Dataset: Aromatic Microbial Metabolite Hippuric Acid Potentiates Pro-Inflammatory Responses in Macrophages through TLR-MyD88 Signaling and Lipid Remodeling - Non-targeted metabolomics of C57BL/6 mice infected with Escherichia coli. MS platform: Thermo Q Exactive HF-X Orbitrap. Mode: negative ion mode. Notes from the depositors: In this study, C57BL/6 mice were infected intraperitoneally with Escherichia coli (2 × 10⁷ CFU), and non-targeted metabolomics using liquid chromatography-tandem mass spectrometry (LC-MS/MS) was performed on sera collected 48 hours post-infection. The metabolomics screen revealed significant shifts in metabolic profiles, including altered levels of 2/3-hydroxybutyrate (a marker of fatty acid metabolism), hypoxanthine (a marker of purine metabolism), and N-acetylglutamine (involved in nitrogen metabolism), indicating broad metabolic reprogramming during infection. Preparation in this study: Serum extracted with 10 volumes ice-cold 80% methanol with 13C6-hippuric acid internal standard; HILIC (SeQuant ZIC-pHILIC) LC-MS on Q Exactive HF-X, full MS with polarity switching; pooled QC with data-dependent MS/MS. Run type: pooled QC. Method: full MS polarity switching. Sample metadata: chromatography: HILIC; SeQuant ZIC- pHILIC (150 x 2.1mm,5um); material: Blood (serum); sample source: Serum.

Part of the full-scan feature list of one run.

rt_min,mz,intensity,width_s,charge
1.89,377.1972,9.7e5,11,-
1.89,139.0829,9.5e5,12,-
1.89,96.9697,7.8e5,129,-
1.89,139.0846,7.8e5,13,-
1.89,102.3102,6.1e5,13,-
1.89,451.2469,5.8e5,12,-
1.89,421.2365,5.2e5,10,-
1.89,265.1811,4.0e5,6,-
1.89,226.9881,3.5e5,10,-
1.89,68.9957,3.5e5,34,-
1.89,108.8142,3.4e5,18,-
1.89,349.1423,3.3e5,4,-
1.89,164.0717,2.7e5,8,-
1.89,551.3188,2.7e5,10,-
1.89,462.2629,2.6e5,10,-
1.89,339.1999,2.4e5,13,-
1.90,180.0194,2.8e6,15,-
1.90,554.3107,2.7e6,10,1
1.90,407.2208,2.0e6,11,1
1.90,419.2573,1.7e6,15,1
1.90,183.0666,1.1e6,11,-
1.90,365.2334,1.0e6,12,-
1.90,236.0930,9.0e5,8,-
1.90,309.1708,7.9e5,6,-
1.90,151.0400,5.7e5,10,-
1.90,134.0842,5.6e5,7,-
1.90,147.0662,5.4e5,13,-
1.90,102.3112,5.4e5,13,-
1.90,151.0165,5.1e5,18,-
1.90,269.1760,4.9e5,12,-
1.90,130.0872,4.8e5,7,-
1.90,137.0241,4.7e5,16,-
1.90,538.3157,4.2e5,16,-
1.90,215.0926,3.8e5,31,-
1.90,421.2729,3.7e5,11,-
1.90,533.0212,3.5e5,7,-
1.90,453.2626,2.9e5,6,-
1.90,150.0641,2.5e5,7,-
1.90,123.5829,2.2e5,7,-
1.92,152.9958,2.5e6,4,-
